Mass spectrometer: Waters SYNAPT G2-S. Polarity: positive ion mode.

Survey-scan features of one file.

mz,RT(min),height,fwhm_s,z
175.148,3.56,1.3e4,4,1
409.183,3.56,1.1e4,4,1
255.065,3.63,2.5e4,18,1
281.150,3.70,9.6e3,4,1
253.157,3.72,1.4e4,5,-
270.170,3.74,1.1e5,4,1
252.160,3.74,7.4e4,4,-
292.152,3.74,3.0e4,4,1
177.128,3.74,2.0e4,4,1
235.133,3.74,1.5e4,4,1
293.136,3.74,9.7e3,4,1
153.128,3.74,7.4e3,4,1
135.117,3.74,6.5e3,4,-
299.055,3.75,6.8e3,5,-
234.149,3.80,2.1e4,5,-
203.110,3.80,7.5e3,5,-
397.183,4.04,1.5e4,5,1
195.138,4.04,1.3e4,5,1
264.121,4.04,6.2e3,5,-
255.065,4.47,6.2e4,5,1
412.142,4.49,6.6e3,5,1
257.081,4.52,6.5e3,5,1
445.113,4.71,8.0e3,5,1
374.254,4.81,1.5e4,6,1
285.076,5.24,7.6e3,5,-
251.162,5.33,9.9e4,5,1
211.169,5.33,8.6e3,4,-
271.060,5.46,1.0e4,4,-
374.253,5.50,3.7e4,5,1
705.380,5.50,1.7e4,6,1
244.155,5.71,7.5e3,4,-
285.076,5.75,9.8e3,4,-
398.253,5.76,2.4e4,3,-
271.060,5.78,1.7e4,6,1
1118.368,5.83,2.3e4,4,-
1166.701,5.83,2.1e4,4,-
1037.180,5.83,2.0e4,6,-
1036.458,5.83,1.9e4,6,-
1188.143,5.83,1.7e4,5,-
1166.204,5.85,9.3e4,4,-
1166.266,5.85,8.7e4,5,-
1166.329,5.85,8.5e4,4,-
1097.840,5.85,8.3e4,5,-
1036.739,5.85,7.6e4,4,-
1036.682,5.85,7.0e4,5,-
982.121,5.85,3.5e4,5,-
982.543,5.85,2.0e4,8,-
982.648,5.85,1.2e4,4,-
1168.701,5.85,1.2e4,4,-
1168.579,5.85,9.8e3,4,-
1038.677,5.85,7.0e3,5,3
1099.718,5.85,6.9e3,5,-
1038.741,5.85,6.4e3,5,-
1101.427,5.87,1.1e5,14,-
1101.310,5.87,8.9e4,12,-
1040.182,5.87,8.1e4,8,-
1101.251,5.87,7.6e4,11,-
985.489,5.87,5.5e4,7,-
1040.069,5.87,5.4e4,7,-
985.435,5.87,5.1e4,10,-
985.382,5.87,3.5e4,9,-
936.464,5.87,3.3e4,9,-
1101.074,5.87,3.0e4,4,-
1107.134,5.87,8.3e3,5,-
1107.369,5.87,7.8e3,4,-
891.632,5.87,7.8e3,4,3
1107.075,5.87,7.2e3,5,-
1103.545,5.87,7.0e3,8,-
935.362,5.87,6.9e3,4,-
1040.292,5.88,1.1e5,11,-
1101.369,5.88,9.9e4,11,-
1101.487,5.88,9.9e4,5,-
1170.204,5.88,8.9e4,5,-
985.697,5.88,7.5e4,11,-
1170.014,5.88,6.5e4,9,-
985.541,5.88,5.7e4,11,-
1169.954,5.88,5.3e4,9,-
1040.016,5.88,3.3e4,7,3
936.363,5.88,3.3e4,7,-
936.414,5.88,3.1e4,10,-
985.327,5.88,2.7e4,9,-
936.514,5.88,2.6e4,8,-
1169.014,5.88,2.3e4,5,-
1169.702,5.88,1.6e4,5,-
1039.128,5.88,1.5e4,7,-
984.593,5.88,1.4e4,5,-
891.918,5.88,1.2e4,4,-
1059.851,5.88,9.9e3,7,-
891.776,5.88,9.3e3,4,-
935.467,5.88,8.6e3,7,-
1037.350,5.88,7.2e3,4,-
1109.018,5.88,6.4e3,4,-
1045.681,5.88,6.4e3,4,-
1101.722,5.90,6.9e4,4,-
1039.402,5.90,5.1e4,15,3
1039.291,5.90,3.4e4,9,3
984.802,5.90,3.1e4,9,-
1169.076,5.90,3.0e4,5,2
984.855,5.90,2.9e4,4,-
985.910,5.90,2.5e4,7,-
984.909,5.90,2.3e4,7,-
985.962,5.90,2.2e4,7,-
984.959,5.90,2.2e4,9,-
1168.951,5.90,2.1e4,5,-
1039.790,5.90,2.0e4,7,-
985.170,5.90,1.7e4,7,-
985.119,5.90,1.5e4,4,-
935.712,5.90,1.4e4,7,2
935.763,5.90,1.2e4,4,-
1176.517,5.90,9.1e3,4,-
1176.453,5.90,7.9e3,4,-
1170.576,5.92,6.0e4,11,-
1169.321,5.92,5.5e4,11,-
1169.388,5.92,5.0e4,11,-
985.856,5.92,4.6e4,10,-
936.663,5.92,1.5e4,8,-
1040.401,5.95,2.8e5,5,-
1101.544,5.95,2.5e5,7,-
1040.231,5.95,2.5e5,5,-
1101.664,5.95,2.0e5,6,-
1170.520,5.95,2.0e5,7,-
1100.597,5.95,1.8e5,7,1
1170.321,5.95,1.7e5,11,-
1170.452,5.95,1.7e5,8,-
1170.139,5.95,1.5e5,11,-
1100.663,5.95,1.5e5,6,-
1170.390,5.95,1.4e5,9,-
985.591,5.95,1.3e5,9,-
1039.507,5.95,1.2e5,8,1
1039.564,5.95,1.2e5,5,1
985.648,5.95,1.2e5,10,-
1169.204,5.95,1.2e5,8,-
1040.623,5.95,1.1e5,9,-
985.748,5.95,1.1e5,8,-
1101.193,5.95,1.1e5,7,-
985.803,5.95,1.0e5,8,-
1039.342,5.95,9.2e4,4,-
1040.128,5.95,9.1e4,10,3
1170.765,5.95,7.8e4,6,-
936.309,5.95,7.8e4,4,-
1100.956,5.95,7.6e4,7,1
1100.483,5.95,7.4e4,13,-
1040.852,5.95,6.9e4,5,-
1100.425,5.95,6.8e4,9,-
1102.010,5.95,6.7e4,6,-
1122.199,5.95,6.2e4,7,-
1039.682,5.95,6.2e4,7,1
1170.956,5.95,6.2e4,5,-
1102.075,5.95,5.8e4,8,-
1098.071,5.95,5.5e4,6,-
1170.891,5.95,5.3e4,7,-
1039.897,5.95,5.2e4,6,1
1102.240,5.95,5.2e4,6,-
984.693,5.95,4.8e4,8,-
1099.957,5.95,4.7e4,8,-
986.071,5.95,4.6e4,4,-
935.566,5.95,4.4e4,6,1
936.262,5.95,4.2e4,11,-
1107.195,5.95,3.9e4,8,-
1098.192,5.95,3.8e4,5,-
1107.488,5.95,3.7e4,4,-
1192.204,5.95,3.7e4,4,-
1191.963,5.95,3.6e4,8,-
986.011,5.95,3.5e4,7,-
984.747,5.95,3.3e4,13,-
1121.371,5.95,2.9e4,6,-
1176.391,5.95,2.8e4,6,-
1103.838,5.95,2.1e4,9,-
1192.134,5.95,2.0e4,4,-
1169.142,5.96,9.8e4,7,-
1100.777,5.96,5.9e4,12,-
1100.838,5.96,4.1e4,10,-
1192.074,5.96,3.6e4,5,-
1107.308,5.96,2.6e4,5,-
1103.772,5.96,2.4e4,8,-
1191.896,5.96,2.1e4,6,-
1170.264,5.98,1.3e5,14,-
1169.514,5.98,7.8e4,10,-
1100.716,5.98,6.4e4,11,-
1040.735,5.98,4.5e4,12,-
935.663,5.98,3.1e4,11,-
1167.574,5.98,2.5e4,11,-
1122.255,5.98,2.0e4,8,-
1039.456,6.00,6.9e4,13,-
1169.448,6.00,6.3e4,13,-
1100.895,6.00,5.9e4,7,-
1039.174,6.00,3.9e4,9,-
1172.455,6.00,2.5e4,8,-
1109.193,6.00,2.3e4,7,-
1103.489,6.00,2.2e4,7,-
1181.577,6.02,6.7e4,6,-
1101.202,6.02,3.6e4,6,-
1108.134,6.02,3.4e4,9,-
1181.020,6.02,2.3e4,6,-
1118.484,6.02,2.1e4,7,-
1181.770,6.03,8.8e4,7,-
1112.249,6.03,7.0e4,6,-
1112.188,6.03,5.3e4,7,-
1050.457,6.03,3.3e4,6,-
1182.206,6.03,2.2e4,8,-
1050.739,6.03,1.2e4,5,-
1112.305,6.05,6.4e4,6,-
1100.537,6.05,4.1e4,5,-
1179.029,6.05,3.8e4,6,-
995.325,6.05,2.6e4,6,-
1050.799,6.05,1.7e4,7,-
1050.621,6.07,4.9e4,5,-
1101.237,6.07,3.0e4,7,-
1181.448,6.07,2.5e4,5,-
1116.904,6.07,1.9e4,6,-
1106.143,6.07,1.4e4,7,-
1112.663,6.08,3.4e4,9,-
1169.274,6.08,3.3e4,6,-
1101.374,6.12,2.9e4,3,-
1182.023,6.12,2.8e4,8,-
1040.294,6.12,2.5e4,4,-
1097.711,6.12,2.0e4,6,-
1100.350,6.12,1.3e4,4,-
1050.407,6.12,1.1e4,4,-
1181.952,6.14,3.8e4,5,-
1170.074,6.14,2.0e4,7,-
1166.501,6.14,1.8e4,7,-
1097.660,6.14,1.6e4,10,-
1170.638,6.14,1.3e4,8,-
1169.187,6.14,9.8e3,6,-
1100.664,6.14,7.9e3,4,-
1181.648,6.15,2.2e4,8,-
1169.326,6.15,1.6e4,7,2
1166.461,6.15,1.1e4,7,-
400.269,6.17,2.0e4,5,-
1180.574,6.17,1.6e4,8,-
1181.706,6.17,1.4e4,9,-
1101.835,6.19,1.6e4,7,-
1101.601,6.19,8.6e3,10,-
985.587,6.23,1.9e4,7,-
982.329,6.23,1.9e4,9,-
1112.541,6.23,1.7e4,11,-
1097.712,6.23,1.7e4,3,-
936.363,6.23,9.8e3,6,-
985.907,6.23,7.9e3,5,-
1101.727,6.25,3.7e4,7,-
1101.665,6.25,1.4e4,7,-
1101.199,6.25,1.4e4,7,3
1040.461,6.25,1.1e4,5,-
1039.617,6.25,9.8e3,8,-
1040.290,6.25,8.6e3,5,-
218.154,6.27,1.9e4,3,-
1040.230,6.28,1.4e4,6,-
1169.520,6.28,1.3e4,5,-
1040.175,6.28,1.1e4,5,-
1166.453,6.28,1.1e4,5,-
1169.694,6.28,8.7e3,6,-
1169.327,6.30,2.4e4,5,-
1170.345,6.30,8.6e3,6,-
1101.708,6.39,3.0e4,4,-
1100.707,6.39,1.6e4,8,-
1112.374,6.39,1.1e4,5,-
1101.305,6.39,1.1e4,4,-
1097.715,6.39,1.0e4,4,-
237.148,6.39,7.3e3,6,-
1100.898,6.39,6.6e3,6,3
1112.246,6.39,6.5e3,6,-
1169.144,6.46,2.1e4,5,-
1170.412,6.46,9.9e3,8,-
1170.758,6.46,8.4e3,7,-
357.278,6.48,2.3e4,4,-
985.372,6.48,1.2e4,9,-
1112.249,6.48,1.1e4,8,-
1112.208,6.54,1.7e4,10,-
1100.555,6.54,1.7e4,5,-
1101.657,6.54,9.7e3,5,-
1097.955,6.54,6.5e3,9,-
982.329,6.55,6.4e3,9,-
984.752,6.55,6.3e3,10,-
1100.299,6.57,1.5e4,7,2
1100.598,6.57,1.3e4,6,-
1101.481,6.57,1.2e4,5,-
1112.304,6.57,8.9e3,8,-
1097.544,6.57,8.7e3,5,-
1100.351,6.57,8.1e3,5,1
1170.201,6.60,6.3e3,5,-
1170.382,6.62,1.3e4,7,-
1166.089,6.62,6.4e3,11,-
1101.307,6.64,1.8e4,5,-
1097.538,6.64,1.4e4,6,-
1097.656,6.64,1.0e4,5,-
1100.487,6.64,6.5e3,5,-
1102.008,6.64,6.5e3,9,-
1170.324,6.66,1.6e4,8,-
1169.506,6.66,9.4e3,8,1
1100.710,6.66,9.4e3,5,-
1100.599,6.66,8.6e3,5,-
1169.260,6.66,8.6e3,6,-
1101.190,6.66,6.4e3,8,-
553.294,6.69,2.0e4,5,-
959.520,6.77,1.8e4,6,-
943.524,6.84,6.5e4,3,-
1166.342,6.84,1.1e4,12,-
1166.068,6.84,9.3e3,4,-
1169.570,6.84,6.6e3,4,-
1039.395,6.87,6.6e3,6,1
1039.390,6.94,1.1e4,5,1
1037.007,6.94,9.8e3,5,-
1040.349,6.94,8.8e3,4,-
240.232,6.98,1.1e4,4,-
1069.556,7.09,9.6e3,4,1
376.259,7.19,6.8e3,3,-
230.248,7.25,1.7e4,4,1
346.168,7.31,7.7e3,8,1
453.167,7.39,1.2e4,3,-
268.263,7.51,6.4e3,5,-
354.285,7.63,1.3e4,3,-
103.076,7.63,6.4e3,3,-
175.133,7.63,6.2e3,3,-
304.300,7.71,2.9e4,4,-
258.279,7.73,1.3e4,4,1
332.331,7.93,3.3e4,4,-
520.339,7.95,2.3e5,3,1
332.331,8.02,7.8e4,4,1
365.136,8.11,8.6e3,6,1
332.331,8.13,3.1e5,3,1
402.358,8.15,1.8e4,3,1
437.206,8.17,8.5e3,3,-
496.340,8.18,1.6e5,3,1
489.209,8.18,1.3e4,3,-
644.458,8.18,1.1e4,8,1
505.182,8.18,1.1e4,3,-
518.322,8.18,8.8e3,3,1
688.484,8.18,7.9e3,7,1
284.331,8.20,3.8e4,4,1
335.125,8.20,1.3e4,3,-
351.099,8.20,8.9e3,3,1
600.431,8.22,1.1e4,9,1
517.334,8.22,8.5e3,4,1
556.405,8.22,7.2e3,8,1
326.378,8.29,3.4e4,4,-
522.355,8.32,2.9e4,3,1
482.360,8.34,1.0e4,4,-
360.363,8.38,2.7e4,5,1
360.363,8.49,1.0e5,3,1
430.389,8.54,1.4e4,4,1
312.363,8.59,6.6e3,4,1
600.468,8.74,6.8e3,4,1
512.415,8.75,1.0e4,3,1
556.442,8.75,1.0e4,4,1
468.389,8.77,1.2e4,4,-
297.240,8.77,6.7e3,3,1
524.371,8.77,6.4e3,3,-
363.310,8.79,1.0e4,5,1
388.394,8.82,7.7e3,4,1
269.100,8.84,1.0e4,5,-
526.431,9.04,7.4e3,4,1
421.352,9.06,8.3e3,4,1
377.326,9.06,7.7e3,4,1
792.590,9.13,1.4e4,22,1
726.535,9.29,8.3e3,7,1
770.562,9.29,7.0e3,7,1
682.509,9.31,8.6e3,7,1
726.536,9.31,8.3e3,10,1
496.420,9.31,6.5e3,4,1
368.425,9.31,6.5e3,5,1
391.341,9.33,8.6e3,4,1
638.483,9.33,7.3e3,6,1
550.628,9.81,5.6e4,9,1
413.265,9.95,2.9e4,5,1
429.240,9.95,2.6e4,5,1
393.297,9.98,1.2e4,5,-
457.270,10.47,9.1e3,15,1
441.297,10.49,1.0e4,15,1
870.649,10.62,6.6e3,9,1
826.623,10.65,9.3e3,9,1
509.323,10.69,3.8e4,4,1
493.349,10.69,1.9e4,4,1
327.253,10.69,9.9e3,4,1
488.394,10.69,6.2e3,4,1
782.597,10.72,8.5e3,9,1
738.571,10.78,9.0e3,10,1
663.453,11.27,1.5e4,9,1
685.435,11.27,1.2e4,8,1
701.409,11.27,1.1e4,8,1
521.381,11.61,3.0e4,6,1
355.284,11.61,1.1e4,6,1
537.355,11.62,7.1e4,6,1
516.425,11.62,1.6e4,6,1
1019.772,11.62,6.3e3,4,1
522.596,12.18,1.2e4,8,1
668.617,12.53,6.3e3,7,1
565.386,12.98,3.9e4,5,1
549.412,12.98,1.9e4,6,1
544.456,12.98,1.2e4,6,1
355.284,12.98,6.2e3,6,1
792.589,13.02,1.4e4,9,1
323.058,13.03,1.8e4,3,1
214.918,13.10,2.9e4,3,-
1097.948,13.15,2.7e4,4,-
1101.486,13.15,2.3e4,8,-
1101.300,13.15,2.3e4,5,-
1050.631,13.15,1.9e4,6,-
1036.898,13.15,1.6e4,8,-
1040.236,13.15,1.6e4,7,-
